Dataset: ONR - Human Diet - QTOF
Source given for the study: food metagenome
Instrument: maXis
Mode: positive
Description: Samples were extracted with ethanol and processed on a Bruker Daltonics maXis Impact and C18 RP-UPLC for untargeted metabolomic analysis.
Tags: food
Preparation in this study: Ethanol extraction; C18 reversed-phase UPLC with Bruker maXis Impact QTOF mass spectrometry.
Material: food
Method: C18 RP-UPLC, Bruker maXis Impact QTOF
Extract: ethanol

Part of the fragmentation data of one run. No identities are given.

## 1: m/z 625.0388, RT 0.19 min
[
475.9939;31,
477.9888;46,
540.0066;134,
558.0165;39,
622.0292;999,
623.0328;175
]

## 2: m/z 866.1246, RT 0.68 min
[
210.0488;88,
213.0756;50,
245.0995;999,
246.1033;109,
365.1027;48,
622.0352;44,
644.0091;267
]

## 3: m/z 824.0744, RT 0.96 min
[
203.0534;999,
204.0555;55,
644.0117;665,
645.0132;102,
646.0211;35
]

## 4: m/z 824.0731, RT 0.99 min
[
203.0528;999,
204.0564;107,
207.0219;46,
622.0285;30,
644.0103;495,
645.0179;84
]

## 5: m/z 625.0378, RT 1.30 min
[
477.9901;46,
540.0060;115,
558.0170;38,
622.0287;999,
623.0319;180
]

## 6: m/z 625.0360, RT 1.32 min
[
477.9907;43,
540.0062;117,
558.0166;37,
622.0285;999,
623.0312;173
]

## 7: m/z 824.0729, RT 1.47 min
[
203.0527;999,
204.0555;161,
622.0211;53,
644.0094;687,
645.0075;72
]

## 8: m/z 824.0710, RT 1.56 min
[
188.0706;386,
203.0534;613,
204.0541;39,
205.0980;76,
622.0286;999,
623.0378;115,
644.0067;285,
645.0134;49
]

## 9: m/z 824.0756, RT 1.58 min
[
146.0583;36,
188.0708;286,
189.0735;59,
203.0536;467,
204.0549;47,
205.0974;152,
622.0290;999,
623.0344;91,
644.0102;336,
645.0135;67
]

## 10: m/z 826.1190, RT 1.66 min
[
188.0713;348,
203.0535;312,
205.0966;185,
622.0289;999,
623.0311;120,
644.0085;197
]

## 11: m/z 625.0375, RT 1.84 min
[
477.9904;47,
540.0061;112,
558.0167;36,
622.0291;999,
623.0314;174
]

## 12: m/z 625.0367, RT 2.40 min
[
477.9904;40,
540.0065;103,
558.0161;34,
622.0289;999,
623.0319;177
]

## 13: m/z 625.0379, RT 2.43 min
[
477.9896;42,
540.0065;114,
558.0170;35,
622.0285;999,
623.0322;175
]

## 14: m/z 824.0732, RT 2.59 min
[
135.0092;52,
203.0521;999,
644.0084;541,
645.0181;122
]

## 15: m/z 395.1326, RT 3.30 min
[
120.0811;122,
133.0637;44,
147.0438;77,
158.9934;51,
161.0593;44,
185.0412;140,
217.0461;83,
232.0711;820,
233.0779;299,
313.0817;47,
364.1090;64,
395.1314;999
]

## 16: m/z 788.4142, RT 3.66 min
[
241.1321;27,
269.1260;24,
317.0649;45,
375.0602;19,
411.0647;19,
413.0902;23,
413.6856;33,
414.1847;30,
441.0787;37,
459.0877;47,
460.1001;25,
511.2514;22,
621.1420;138,
622.0181;19,
622.1363;27,
657.3126;30,
658.3077;21,
675.3356;52,
676.3312;26,
771.3901;60,
772.3839;29,
788.4154;999
]

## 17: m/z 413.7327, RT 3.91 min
[
107.0498;34,
107.0850;43,
111.0809;39,
119.0863;32,
135.0786;37,
147.0809;35,
147.1174;39,
159.1163;66,
169.1075;34,
175.1461;36,
177.1280;999,
178.1304;134,
187.1485;44,
189.1618;59,
199.1465;53,
205.1632;50,
217.1588;176,
218.1631;34,
235.1697;931,
236.1709;125,
253.1802;218,
411.1991;40
]

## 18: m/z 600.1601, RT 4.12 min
[
71.0491;96,
124.9888;74,
147.0464;87,
153.0158;86,
175.0022;78,
215.1383;75,
219.0153;67,
243.0787;92,
273.0771;456,
274.0775;150,
289.0597;130,
295.0600;456,
301.0580;91,
311.0241;169,
331.0998;999,
332.1102;98,
337.0626;80,
347.0463;152,
365.0528;109,
446.1014;76,
457.1142;147,
483.1133;390
]

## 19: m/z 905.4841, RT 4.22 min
[
200.1419;9,
244.0925;33,
253.1671;11,
305.1611;8,
322.1905;9,
341.1068;7,
358.1347;41,
359.1382;10,
443.2257;11,
471.2209;35,
584.3069;9,
633.1790;7,
645.3765;9,
662.4020;17,
663.4125;9,
740.4105;16,
758.4146;34,
759.4220;21,
791.4396;11,
888.4507;19,
889.4710;10,
905.4841;999
]

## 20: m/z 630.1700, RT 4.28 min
[
177.0530;110,
303.0892;141,
304.0878;184,
325.0665;315,
331.1010;999,
332.1096;143,
466.1093;110,
483.1063;390,
622.0234;132
]

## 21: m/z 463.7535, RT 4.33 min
[
86.0959;72,
126.0523;54,
148.0609;53,
195.1139;105,
197.1277;81,
200.1398;66,
209.0975;52,
217.1332;172,
245.1148;329,
246.1170;54,
301.0689;65,
303.0503;999,
304.0529;122,
342.1780;108,
358.2136;72,
409.2076;72,
441.2406;50,
455.2771;52
]

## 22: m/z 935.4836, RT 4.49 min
[
247.1409;14,
305.1593;12,
355.1708;14,
447.1906;21,
788.4136;37,
789.4188;12,
845.4501;19,
917.4742;35,
918.4692;16,
935.4827;999
]

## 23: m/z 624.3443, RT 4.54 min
[
86.0969;40,
183.1131;77,
201.1238;220,
228.1347;35,
229.1190;85,
244.0931;37,
322.1880;37,
435.2728;33,
477.9904;49,
540.0058;121,
558.0156;38,
622.0289;999
]

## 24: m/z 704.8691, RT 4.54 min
[
180.0643;126,
192.0657;122,
228.0920;129,
246.0975;140,
279.1347;999,
291.1339;155,
307.1322;290,
309.1441;653,
319.1305;305,
320.1387;150,
322.1863;169,
327.1551;317,
337.1469;176,
548.3514;126,
644.0129;140,
662.3956;185,
662.8435;546,
663.3459;209,
669.3552;134,
677.8571;323,
678.3535;434,
678.8614;171
]

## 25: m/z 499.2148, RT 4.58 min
[
86.0979;33,
129.1042;25,
132.1037;27,
136.0748;155,
197.1293;40,
243.1323;61,
249.1577;52,
277.1598;41,
333.0591;37,
334.1771;67,
355.1709;53,
385.0539;28,
397.1841;25,
437.2158;268,
438.2169;92,
439.2016;75,
440.2021;37,
499.2148;999
]

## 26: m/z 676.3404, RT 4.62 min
[
104.0528;103,
120.0832;130,
129.0981;55,
146.0569;53,
166.0861;82,
170.1352;59,
181.0972;69,
201.1029;76,
209.0941;92,
217.1335;115,
226.1580;181,
229.0978;117,
245.1238;63,
261.1238;101,
263.1389;999,
264.1434;163,
321.1646;53,
326.1779;58,
371.2071;61,
373.2263;87,
376.1703;139
]

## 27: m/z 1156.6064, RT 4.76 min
[
169.1331;115,
197.1266;55,
294.1836;50,
326.1733;44,
455.2612;59,
475.2231;140,
476.2249;47,
526.3387;47,
554.3331;131,
555.3315;50,
583.3271;161,
585.2728;79,
603.2773;67,
654.3959;139,
682.3925;488,
683.3959;187,
684.3959;104,
1007.5572;90,
1008.5569;60,
1057.5562;54,
1058.5461;44,
1156.6066;999
]

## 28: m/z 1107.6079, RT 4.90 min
[
136.0741;31,
229.1559;159,
230.1603;38,
271.2415;35,
309.1153;36,
326.2077;999,
327.2085;256,
425.2555;30,
439.2944;39,
944.5183;61,
944.9970;52,
945.5120;49,
993.0440;43,
1104.6428;174,
1105.6377;104,
1107.6180;142
]

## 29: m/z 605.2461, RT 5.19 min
[
85.0293;172,
107.0860;55,
109.1014;50,
129.0543;88,
201.0083;311,
219.0193;210,
237.0296;115,
261.0284;999,
262.0314;93,
271.2428;88,
279.0394;809,
280.0436;115,
303.0400;47,
321.0496;353,
335.0659;132,
347.0276;76,
363.0591;62,
389.0410;314,
390.0445;52,
407.0486;60,
467.0702;108,
489.2524;102
]

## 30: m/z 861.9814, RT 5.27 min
[
86.0959;16,
169.1339;40,
231.1699;34,
338.1348;66,
409.2078;38,
437.2038;60,
438.1841;17,
441.3075;16,
473.2842;16,
510.8021;15,
550.2810;20,
644.0075;16,
741.9360;33,
742.4434;29,
743.4462;14,
746.9009;18,
747.4028;15,
755.9061;17,
812.4479;57,
812.9467;58,
813.4574;26,
861.9797;999
]

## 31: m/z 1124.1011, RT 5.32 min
[
169.1339;182,
199.1078;165,
227.1022;738,
249.1261;263,
296.1956;247,
308.1946;189,
326.1729;469,
340.1621;164,
342.1812;198,
455.2655;254,
475.2202;999,
476.2254;174,
537.3036;218,
555.3326;181,
583.3231;766,
584.3273;290,
620.3393;174,
638.3528;421,
639.3499;196,
809.4227;177,
1057.5513;311,
1058.5349;314
]

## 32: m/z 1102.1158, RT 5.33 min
[
195.1137;79,
227.1038;377,
326.1715;337,
342.1849;145,
409.2087;71,
409.2524;79,
454.2320;79,
455.2696;104,
475.2231;999,
476.2285;334,
583.3231;302,
584.3230;102,
603.2738;99,
638.3621;90,
751.4396;180,
752.4460;141,
810.4080;87,
1028.6112;74,
1032.6119;91,
1046.6182;95,
1057.5419;563,
1058.5319;300
]

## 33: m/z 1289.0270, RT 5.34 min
[
199.1092;92,
227.1038;693,
249.1306;167,
298.1828;121,
326.1722;566,
327.1736;152,
342.1828;86,
427.2722;99,
455.2639;145,
475.2221;999,
476.2243;207,
583.3222;599,
584.3283;240,
585.2689;86,
638.3538;89,
809.4169;90,
887.9622;105,
888.4709;142,
1032.6157;170,
1057.5457;298,
1058.5419;198,
1059.5323;112
]

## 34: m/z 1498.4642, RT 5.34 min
[
227.1029;515,
228.1041;73,
326.1712;300,
327.1747;112,
437.2032;71,
455.2656;121,
475.2233;999,
476.2220;194,
477.2303;97,
491.2216;97,
583.3270;318,
584.3284;223,
586.2720;78,
638.3536;99,
809.4330;84,
908.4907;86,
1032.5894;85,
1033.6222;91,
1057.5375;522,
1058.5420;255,
1059.5321;69,
1202.6237;81
]

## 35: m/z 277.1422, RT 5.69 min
[
177.0122;54,
201.0476;999,
219.0571;228,
277.1432;59
]

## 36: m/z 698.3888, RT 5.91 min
[
296.2572;130,
297.2590;45,
395.0742;172,
396.0761;48,
410.0965;87,
425.1215;999,
426.1242;196,
427.1279;62
]

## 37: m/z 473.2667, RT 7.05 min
[
120.9662;64,
195.0038;118,
308.9471;36,
313.2746;446,
314.2787;70,
353.2689;47,
415.2218;136,
433.2333;999,
434.2371;129,
449.1968;69
]

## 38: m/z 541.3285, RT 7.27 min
[
86.0982;42,
104.1071;310,
146.9818;190,
339.2895;170,
340.2960;43,
485.2646;999,
486.2676;198,
539.3157;92
]

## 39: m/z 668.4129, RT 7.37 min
[
86.0981;36,
184.0737;999,
185.0752;124,
618.3814;63,
619.3721;41,
622.0259;144
]

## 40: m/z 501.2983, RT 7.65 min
[
120.9666;72,
176.9922;37,
195.0036;120,
341.3052;444,
342.3096;77,
381.2975;38,
443.2532;128,
459.2168;31,
461.2637;999,
462.2675;195,
477.2278;58
]

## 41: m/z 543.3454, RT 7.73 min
[
86.0966;41,
104.1076;304,
105.1093;42,
146.9812;255,
341.3066;174,
443.2566;39,
487.2789;999,
488.2824;225
]

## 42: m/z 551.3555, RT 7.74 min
[
86.0980;21,
124.9956;27,
184.0742;571,
185.0726;35,
345.2439;28,
367.3231;58,
413.3293;40,
489.2788;49,
551.3544;999
]

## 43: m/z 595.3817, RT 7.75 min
[
104.1081;98,
184.0737;172,
291.1662;47,
345.2355;53,
595.3810;999
]

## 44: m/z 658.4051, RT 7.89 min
[
86.0971;72,
146.9830;215,
184.0747;384,
343.0948;45,
453.3570;81,
475.3401;999,
476.3442;317,
477.3492;121,
599.3359;619,
600.3309;205,
601.3387;64,
658.4052;339
]

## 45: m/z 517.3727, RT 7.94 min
[
184.0704;49,
355.3199;51,
459.2454;60,
475.2790;142,
476.2758;43,
517.3710;999
]

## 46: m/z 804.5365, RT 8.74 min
[
146.9819;142,
184.0735;999,
185.0777;45,
603.5421;110,
621.4680;35,
625.5162;115,
626.5168;57,
749.5096;102,
751.5344;37,
804.5403;123
]

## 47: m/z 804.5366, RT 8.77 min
[
125.0006;51,
146.9814;90,
184.0735;999,
625.5197;114,
626.5229;39,
749.5114;85,
804.5443;126
]

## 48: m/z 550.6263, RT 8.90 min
[
158.9639;39,
298.3521;40,
550.6287;999
]

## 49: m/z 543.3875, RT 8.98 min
[
256.2664;151,
283.2693;36,
284.2943;55,
311.2954;178,
487.2728;35,
540.5324;107,
541.5444;78,
543.3875;999
]

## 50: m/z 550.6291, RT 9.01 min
[
223.0670;114,
225.0491;40,
266.9971;44,
281.0533;49,
298.3449;30,
299.0640;42,
355.0700;70,
550.6293;999
]

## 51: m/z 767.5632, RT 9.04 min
[
184.0738;534,
185.0768;51,
339.2873;53,
395.2770;999,
396.2788;263,
397.2833;64,
459.2390;32,
589.4471;43,
764.5192;44
]

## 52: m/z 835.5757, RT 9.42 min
[
104.1078;52,
184.0732;828,
185.0761;60,
264.2708;85,
311.2643;67,
492.4772;51,
575.5096;48,
577.5184;48,
655.5754;63,
777.4844;47,
781.4971;47,
835.5743;999
]

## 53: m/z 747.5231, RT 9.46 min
[
123.1166;14,
184.0744;329,
185.0753;11,
265.2605;10,
308.2961;80,
309.2951;23,
310.2985;11,
313.2780;13,
339.2932;19,
573.4933;19,
575.5012;15,
579.5336;11,
603.5407;11,
604.5381;15,
605.4797;42,
605.5497;84,
606.4824;34,
606.5557;50,
745.5134;11,
747.5229;999
]

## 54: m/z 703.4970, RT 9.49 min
[
184.0736;81,
339.2918;14,
423.3143;32,
424.3262;11,
699.9788;16,
703.4962;999
]

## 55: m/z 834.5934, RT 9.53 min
[
184.0747;414,
207.9964;42,
224.2392;93,
236.2380;999,
237.2443;111,
252.2714;32,
254.2482;109,
264.2695;319,
265.2738;65,
282.2804;68,
423.3064;42,
424.3213;45,
437.1921;30,
462.4661;53,
463.4684;33,
474.4688;145,
475.4680;41,
492.4781;661,
493.4803;222,
575.5026;39,
816.5795;156,
817.5837;72
]

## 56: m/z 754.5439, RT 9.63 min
[
83.0874;23,
179.1434;18,
184.0745;430,
261.2256;15,
277.2191;21,
335.2597;14,
351.2516;17,
599.5074;51,
600.5026;16,
615.4989;75,
616.4969;19,
754.5438;999
]

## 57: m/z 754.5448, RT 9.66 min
[
81.0695;11,
109.1001;14,
121.1014;14,
135.1207;11,
149.1309;14,
159.1173;11,
179.1436;24,
184.0734;336,
261.2229;11,
277.2162;18,
313.2757;22,
329.1633;22,
449.3278;17,
500.3284;14,
599.5034;35,
600.5057;18,
611.4608;12,
615.5020;76,
616.4965;26,
617.5045;16,
752.4613;11,
754.5428;999
]

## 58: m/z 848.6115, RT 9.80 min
[
164.0079;35,
184.0744;356,
238.2529;67,
250.2538;999,
251.2563;195,
252.2616;43,
264.2700;84,
265.2722;54,
268.2631;183,
413.2735;36,
476.4859;57,
488.4810;144,
489.4884;99,
490.5017;39,
491.5334;37,
506.4942;771,
507.4986;193,
508.5024;43,
661.6177;45,
707.5944;39,
830.5984;77,
831.5996;49
]

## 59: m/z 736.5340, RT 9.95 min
[
184.0733;28,
282.2795;10,
482.3118;11,
554.5146;14,
555.5168;7,
592.4980;7,
593.4595;6,
595.4686;6,
597.4886;24,
598.4896;6,
736.5341;999
]

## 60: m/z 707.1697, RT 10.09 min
[
149.0468;16,
184.0721;57,
223.0648;13,
224.0640;15,
225.0634;17,
267.0018;16,
281.0499;23,
283.0513;16,
287.0122;19,
301.0596;16,
342.0208;19,
355.0677;25,
356.0688;38,
357.0661;76,
358.0695;25,
359.0611;16,
361.0307;24,
373.0996;21,
477.3568;15,
569.4563;29,
571.4712;31,
707.1688;999
]

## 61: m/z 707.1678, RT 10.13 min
[
184.0737;365,
185.0798;84,
357.0696;66,
569.4415;75,
571.4731;180,
606.5471;65,
705.4359;66,
705.4902;86,
707.1706;999
]

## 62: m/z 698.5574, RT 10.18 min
[
184.0736;999,
250.2574;50,
262.2538;449,
263.2547;71,
264.2678;40,
280.2647;66,
518.4952;107,
519.4932;30,
559.4705;158,
560.4791;51,
599.5061;50,
680.5429;35
]

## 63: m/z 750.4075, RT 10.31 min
[
184.0737;377,
609.4850;75,
610.4892;36,
709.3796;999,
710.3834;487,
711.3814;608,
712.3827;189,
713.3894;34
]
